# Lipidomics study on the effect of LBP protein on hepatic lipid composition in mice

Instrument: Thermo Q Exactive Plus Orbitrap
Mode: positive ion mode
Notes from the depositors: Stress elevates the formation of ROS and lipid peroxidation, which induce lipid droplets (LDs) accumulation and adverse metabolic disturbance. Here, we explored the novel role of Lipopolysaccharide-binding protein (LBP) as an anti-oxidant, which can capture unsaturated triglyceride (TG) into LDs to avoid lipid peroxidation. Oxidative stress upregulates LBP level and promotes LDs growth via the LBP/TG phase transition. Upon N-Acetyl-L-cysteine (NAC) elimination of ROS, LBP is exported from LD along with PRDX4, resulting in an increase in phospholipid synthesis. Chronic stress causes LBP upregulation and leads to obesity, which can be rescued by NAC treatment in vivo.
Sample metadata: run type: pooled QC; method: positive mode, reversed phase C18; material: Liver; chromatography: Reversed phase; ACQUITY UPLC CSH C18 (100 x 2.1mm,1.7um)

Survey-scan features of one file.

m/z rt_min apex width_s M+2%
976.761 13.32 9.9e5 11 -
1266.199 13.34 1.4e7 6 37
806.569 13.34 1.3e7 5 -
709.717 13.34 1.2e7 7 17
783.572 13.34 5.7e6 5 -
667.674 13.34 4.5e6 6 -
695.701 13.34 4.4e6 7 -
586.591 13.34 4.3e6 6 -
764.522 13.34 3.8e6 5 -
666.650 13.34 3.8e6 6 -
680.665 13.34 2.0e6 7 -
835.605 13.34 1.6e6 3 -
762.591 13.34 1.4e6 7 -
766.534 13.34 1.2e6 6 -
718.634 13.34 1.1e6 5 -
788.670 13.34 1.1e6 3 -
740.521 13.34 1.0e6 6 -
901.803 13.34 1.0e6 10 -
744.553 13.34 9.8e5 10 -
661.572 13.34 9.6e5 5 -
780.670 13.36 1.4e6 6 -
852.646 13.36 1.4e6 5 -
794.685 13.38 1.2e7 6 18
696.628 13.38 2.1e6 6 -
1456.284 13.38 1.7e6 7 -
674.643 13.38 1.5e6 5 -
770.627 13.38 8.8e5 9 -
834.679 13.40 1.4e7 5 14
933.268 13.40 1.1e7 7 -
948.284 13.40 4.0e6 7 48
226.561 13.40 2.9e6 5 -
226.811 13.40 2.6e6 4 -
227.061 13.40 2.4e6 5 -
226.568 13.40 1.6e6 5 -
226.818 13.40 1.5e6 5 -
857.753 13.40 1.4e6 5 -
227.310 13.40 1.3e6 4 -
227.068 13.40 1.2e6 5 -
806.684 13.40 1.1e6 13 -
891.233 13.40 1.1e6 4 -
1483.302 13.40 1.0e6 5 -
850.652 13.40 9.8e5 5 -
724.660 13.40 9.1e5 7 -
203.171 13.40 9.0e5 6 -
947.284 13.42 3.8e6 7 -
860.675 13.42 3.0e6 7 -
839.697 13.45 1.1e6 8 -
626.590 13.47 1.8e6 6 -
940.794 13.49 9.6e5 14 -
880.701 13.51 1.8e6 6 -
762.660 13.51 1.7e6 6 -
862.746 13.53 2.5e6 6 -
867.703 13.53 1.4e6 13 -
933.713 13.53 9.3e5 11 -
824.654 13.53 8.6e5 6 -
692.619 13.53 8.6e5 5 -
708.613 13.55 1.5e7 6 13
851.697 13.55 2.5e6 5 -
713.568 13.55 2.2e6 6 -
808.644 13.55 1.8e6 8 -
633.542 13.55 1.8e6 5 -
682.597 13.57 4.2e6 6 -
685.573 13.57 1.0e6 6 -
547.448 13.57 1.0e6 6 -
525.465 13.60 1.5e7 10 7
201.163 13.60 1.3e7 9 -
659.558 13.60 8.6e6 5 -
734.628 13.60 8.4e6 14 25
227.179 13.60 7.1e6 9 -
214.172 13.60 3.6e6 9 -
663.453 13.60 3.0e6 14 14
654.602 13.60 2.7e6 5 -
1071.907 13.60 2.2e6 7 -
267.211 13.60 1.8e6 10 -
241.195 13.60 1.8e6 7 -
569.456 13.60 1.5e6 14 -
200.151 13.60 1.1e6 11 -
617.511 13.60 1.1e6 9 -
285.221 13.60 9.9e5 12 -
537.445 13.60 9.0e5 7 -
254.203 13.60 8.4e5 11 -
793.684 13.62 6.7e6 7 -
301.226 13.62 2.0e6 10 -
739.584 13.62 2.0e6 13 -
641.511 13.62 1.7e6 10 -
268.942 13.62 1.4e6 9 -
643.527 13.62 1.3e6 9 -
210.133 13.62 8.8e5 14 -
815.613 13.62 8.8e5 16 -
269.253 13.63 2.3e6 10 -
615.495 13.63 1.7e6 9 -
269.195 13.63 1.3e6 9 -
856.703 13.63 1.3e6 13 -
551.481 13.63 1.3e6 10 -
957.712 13.63 9.7e5 9 -
708.697 13.63 9.7e5 5 -
885.735 13.63 9.1e5 18 -
548.539 13.63 8.8e5 5 -
836.542 13.63 8.7e5 23 -
639.495 13.63 8.5e5 9 -
694.598 13.66 5.0e6 6 -
778.654 13.66 4.1e6 5 22
765.601 13.66 4.1e6 6 -
936.764 13.66 2.6e6 12 -
700.623 13.66 1.9e6 4 -
941.717 13.66 1.4e6 14 -
391.283 13.66 1.1e6 15 -
908.733 13.66 1.1e6 21 -
694.681 13.66 1.1e6 7 -
883.697 13.66 1.1e6 10 -
705.579 13.66 9.7e5 5 -
889.692 13.66 9.0e5 32 -
541.461 13.66 8.9e5 10 -
865.631 13.66 8.8e5 9 -
658.610 13.68 1.3e7 5 -
646.611 13.68 4.0e6 5 -
804.674 13.68 1.9e6 10 -
952.758 13.68 1.9e6 18 -
1028.788 13.68 1.8e6 9 67
575.502 13.68 1.4e6 16 -
722.627 13.68 1.3e6 5 -
954.772 13.68 1.2e6 37 -
915.704 13.68 1.1e6 12 -
577.518 13.68 9.7e5 9 -
674.584 13.68 8.6e5 5 -
782.569 13.70 1.4e7 5 28
524.458 13.70 1.3e7 5 -
760.583 13.70 9.7e6 5 12
786.600 13.70 9.1e6 5 22
810.599 13.70 8.5e6 5 -
768.552 13.70 7.2e6 5 19
764.522 13.70 6.9e6 5 29
806.686 13.70 4.6e6 13 -
636.557 13.70 4.0e6 7 -
834.599 13.70 4.0e6 5 -
792.552 13.70 3.6e6 5 -
523.450 13.70 3.3e6 11 -
877.803 13.70 3.2e6 25 -
910.749 13.70 3.1e6 9 -
764.573 13.70 3.1e6 9 -
875.787 13.70 3.0e6 16 -
982.804 13.70 2.8e6 6 25
740.522 13.70 2.3e6 5 -
746.629 13.70 2.1e6 6 -
878.742 13.70 2.1e6 12 -
557.456 13.70 1.9e6 4 -
734.570 13.70 1.9e6 5 -
744.553 13.70 1.8e6 5 -
680.480 13.70 1.8e6 19 -
750.558 13.70 1.2e6 5 -
832.585 13.70 1.2e6 5 -
635.544 13.70 1.1e6 21 -
620.625 13.70 1.1e6 5 -
601.518 13.70 9.7e5 19 -
808.697 13.70 9.3e5 17 -
684.556 13.70 9.2e5 11 -
611.544 13.70 9.1e5 32 -
742.535 13.70 9.0e5 5 -
708.511 13.70 8.7e5 43 -
790.534 13.70 8.5e5 5 -
720.613 13.72 1.6e6 6 -
768.671 13.72 1.3e6 14 -
1047.810 13.72 1.1e6 6 -
962.722 13.74 3.3e6 6 44
886.691 13.74 2.7e6 22 -
772.644 13.74 8.4e5 16 -
644.633 13.76 5.8e6 6 13
684.626 13.76 4.1e6 6 16
763.765 13.76 1.8e6 6 -
891.703 13.76 1.3e6 15 -
789.600 13.78 3.1e6 8 -
807.689 13.78 2.4e6 13 -
925.687 13.78 1.3e6 17 -
749.748 13.78 1.1e6 6 -
868.742 13.78 1.0e6 8 -
805.574 13.78 9.7e5 5 -
668.655 13.80 9.1e6 5 10
810.659 13.80 5.8e6 18 -
812.676 13.80 4.6e6 7 -
758.628 13.80 4.0e6 7 -
834.716 13.80 1.8e6 15 -
832.700 13.82 2.3e6 13 -
763.661 13.82 8.9e5 9 -
723.733 13.85 1.5e7 6 15
1294.231 13.85 1.3e7 5 46
1272.249 13.85 9.3e6 5 39
709.718 13.85 5.1e6 6 -
681.689 13.85 4.6e6 6 14
680.667 13.85 3.7e6 6 -
960.763 13.85 3.2e6 6 -
694.682 13.85 2.9e6 6 -
600.608 13.85 2.5e6 6 -
674.585 13.85 2.3e6 9 -
988.794 13.85 1.4e6 6 -
264.268 13.85 1.3e6 6 -
1176.854 13.85 9.5e5 5 -
904.758 13.87 1.1e7 12 27
932.788 13.87 6.1e6 9 27
909.714 13.87 4.1e6 18 -
826.712 13.87 3.3e6 7 22
931.776 13.89 3.8e6 18 -
958.802 13.89 2.5e6 17 29
702.638 13.89 8.9e5 8 -
988.853 13.89 8.8e5 13 34
935.731 13.91 2.1e6 18 -
936.718 13.91 9.0e5 12 -
863.750 13.93 1.2e6 19 -
696.613 13.96 6.5e6 6 11
846.693 13.96 3.1e6 8 20
864.762 13.96 3.0e6 9 -
724.643 13.96 2.9e6 6 -
841.631 13.96 1.6e6 15 -
892.792 13.96 1.4e6 10 -
838.746 13.96 1.3e6 6 -
1002.780 13.96 9.8e5 8 -
701.569 13.96 9.2e5 5 -
870.715 13.96 8.5e5 9 -
836.675 13.98 8.8e6 12 24
722.629 13.98 8.0e6 6 -
482.953 13.98 5.8e6 6 -
964.898 13.98 2.3e6 6 -
750.660 13.98 2.3e6 6 14
984.765 13.98 1.5e6 8 -
727.584 13.98 1.1e6 6 -
1283.179 13.98 1.0e6 6 -
267.210 13.98 8.7e5 6 -
1272.126 14.00 7.8e6 6 39
607.566 14.00 7.3e6 6 10
930.773 14.00 5.4e6 18 -
872.709 14.00 3.3e6 9 13
936.767 14.00 3.1e6 16 -
934.747 14.00 1.5e6 10 -
715.545 14.00 1.1e6 9 -
1006.784 14.00 8.6e5 6 -
814.690 14.02 5.1e6 21 -
874.785 14.02 4.4e6 9 -
663.532 14.02 3.8e6 6 14
341.304 14.02 3.3e6 8 -
791.615 14.02 3.1e6 20 14
902.817 14.02 2.8e6 14 -
748.644 14.02 2.1e6 8 -
850.784 14.02 2.0e6 9 -
699.589 14.02 1.2e6 6 -
870.757 14.02 1.1e6 17 -
888.763 14.04 6.3e6 17 -
843.731 14.04 5.7e6 8 18
694.634 14.04 3.0e6 6 -
900.801 14.04 2.3e6 9 -
848.770 14.04 2.2e6 9 -
904.831 14.04 1.9e6 21 -
853.727 14.04 1.7e6 12 -
944.737 14.04 1.4e6 8 -
898.785 14.04 1.2e6 17 -
873.771 14.04 1.2e6 17 -
856.698 14.04 1.1e6 9 -
906.845 14.04 8.8e5 41 -
832.701 14.06 5.2e6 7 -
988.738 14.06 4.7e6 6 38
893.719 14.06 3.2e6 19 -
860.731 14.06 2.5e6 14 -
882.715 14.06 1.4e6 7 -
943.812 14.06 9.4e5 29 -
1016.766 14.06 8.5e5 7 -
668.619 14.08 2.1e6 12 26
673.574 14.08 1.5e6 11 -
920.735 14.08 8.8e5 21 -
1007.288 14.11 1.5e7 7 -
1022.304 14.11 6.8e6 8 68
1021.304 14.11 6.1e6 7 -
912.706 14.11 3.2e6 15 -
245.316 14.11 2.6e6 5 -
245.066 14.11 2.6e6 7 -
858.716 14.11 2.5e6 9 -
245.565 14.11 2.5e6 4 -
867.647 14.11 2.2e6 17 -
245.815 14.11 1.5e6 4 -
245.324 14.11 1.4e6 4 -
965.252 14.11 1.3e6 4 -
245.074 14.11 1.3e6 5 -
245.573 14.11 1.3e6 4 -
940.730 14.11 1.2e6 24 -
908.732 14.11 1.2e6 11 -
782.685 14.13 1.0e6 5 -
810.659 14.15 1.4e7 5 -
815.616 14.15 2.6e6 7 -
789.678 14.15 2.2e6 8 -
765.604 14.15 1.3e6 8 -
905.835 14.15 1.1e6 17 -
896.770 14.15 1.1e6 13 -
632.634 14.17 1.5e7 5 28
812.675 14.17 1.1e7 23 -
751.764 14.17 4.3e6 5 -
808.701 14.17 2.1e6 7 18
846.753 14.17 9.7e5 15 -
738.618 14.17 8.8e5 5 -
638.645 14.20 7.2e6 5 10
720.650 14.20 2.2e6 7 -
608.634 14.22 2.4e6 5 -
828.649 14.22 2.3e6 7 -
798.661 14.22 1.1e6 8 -
970.842 14.22 1.1e6 24 -
921.749 14.22 8.5e5 11 -
813.680 14.24 6.5e6 24 -
676.660 14.24 4.5e6 7 14
817.631 14.24 2.6e6 13 16
658.649 14.24 1.3e6 7 -
698.642 14.24 1.2e6 5 -
982.848 14.24 9.7e5 14 -
933.696 14.24 9.1e5 5 -
833.604 14.24 8.8e5 13 -
912.764 14.26 6.8e6 16 -
940.793 14.26 4.0e6 16 -
841.708 14.26 2.1e6 21 -
918.723 14.26 1.9e6 8 -
996.857 14.26 1.7e6 14 -
694.635 14.29 1.2e6 4 -
830.658 14.29 1.0e6 9 -
862.691 14.31 1.2e7 22 -
954.773 14.31 1.6e6 20 -
986.779 14.31 1.1e6 14 -
970.755 14.31 8.7e5 30 -
723.733 14.33 6.4e6 6 16
695.706 14.33 6.2e6 6 15
614.624 14.33 6.0e6 6 -
694.681 14.33 5.5e6 8 -
264.268 14.33 3.2e6 6 -
708.698 14.33 3.1e6 8 -
688.601 14.33 3.0e6 6 -
740.612 14.33 9.7e5 8 -
1014.753 14.35 6.4e6 5 28
710.629 14.35 3.5e6 13 13
884.732 14.35 2.0e6 18 -
301.230 14.35 1.0e6 16 -
1042.783 14.35 9.7e5 6 -
908.731 14.39 1.8e6 17 -
1391.237 14.39 1.8e6 6 60
894.664 14.39 1.4e6 16 -
919.812 14.39 1.3e6 8 -
855.739 14.39 9.4e5 8 -
935.750 14.39 9.2e5 12 -
764.673 14.41 1.6e7 7 12
741.599 14.41 4.4e6 7 -
820.737 14.41 3.3e6 7 23
910.747 14.41 2.9e6 23 -
806.722 14.41 2.5e6 5 -
958.746 14.41 2.1e6 8 -
792.701 14.41 2.0e6 8 -
757.574 14.41 1.3e6 5 -
984.816 14.41 9.0e5 5 -
767.615 14.43 3.1e6 6 -
938.722 14.43 3.0e6 6 -
881.760 14.43 1.9e6 20 18
832.738 14.43 1.7e6 6 -
944.823 14.43 1.1e6 32 -
780.669 14.43 9.8e5 9 -
908.780 14.46 2.5e6 17 -
847.757 14.46 1.2e6 9 -
927.702 14.46 1.1e6 5 -
948.800 14.46 8.5e5 6 -
964.737 14.48 6.6e6 12 -
911.727 14.48 3.1e6 11 -
960.763 14.48 2.1e6 9 -
893.661 14.48 1.9e6 15 -
906.774 14.50 9.0e6 16 -
932.789 14.50 5.3e6 18 -
806.686 14.50 5.3e6 5 -
875.788 14.50 2.6e6 8 -
880.758 14.50 2.2e6 14 -
859.619 14.50 1.2e6 30 -
862.690 14.52 1.1e7 8 -
836.675 14.52 3.7e6 10 -
774.659 14.52 1.6e6 18 -
792.552 14.52 1.4e6 9 -
809.605 14.52 1.3e6 15 -
955.776 14.52 9.9e5 23 -
367.335 14.52 9.5e5 8 -
855.683 14.54 1.3e7 6 26
203.166 14.54 1.3e7 6 -
713.549 14.54 1.2e7 6 13
936.763 14.54 1.1e7 7 -
203.411 14.54 9.7e6 6 -
603.440 14.54 9.1e6 6 -
467.315 14.54 8.7e6 6 -
203.417 14.54 7.0e6 6 -
577.424 14.54 6.5e6 6 -
399.252 14.54 6.2e6 6 -
591.440 14.54 5.8e6 6 -
455.315 14.54 5.3e6 6 -
671.503 14.54 4.7e6 6 -
868.716 14.54 4.4e6 8 22
237.112 14.54 4.0e6 6 -
659.503 14.54 3.9e6 6 -
331.189 14.54 3.2e6 6 -
896.744 14.54 3.1e6 8 -
882.729 14.54 2.9e6 8 -
763.601 14.54 2.8e6 6 -
739.564 14.54 2.6e6 6 -
599.555 14.54 2.6e6 6 -
808.700 14.54 2.5e6 9 19
387.252 14.54 2.3e6 6 -
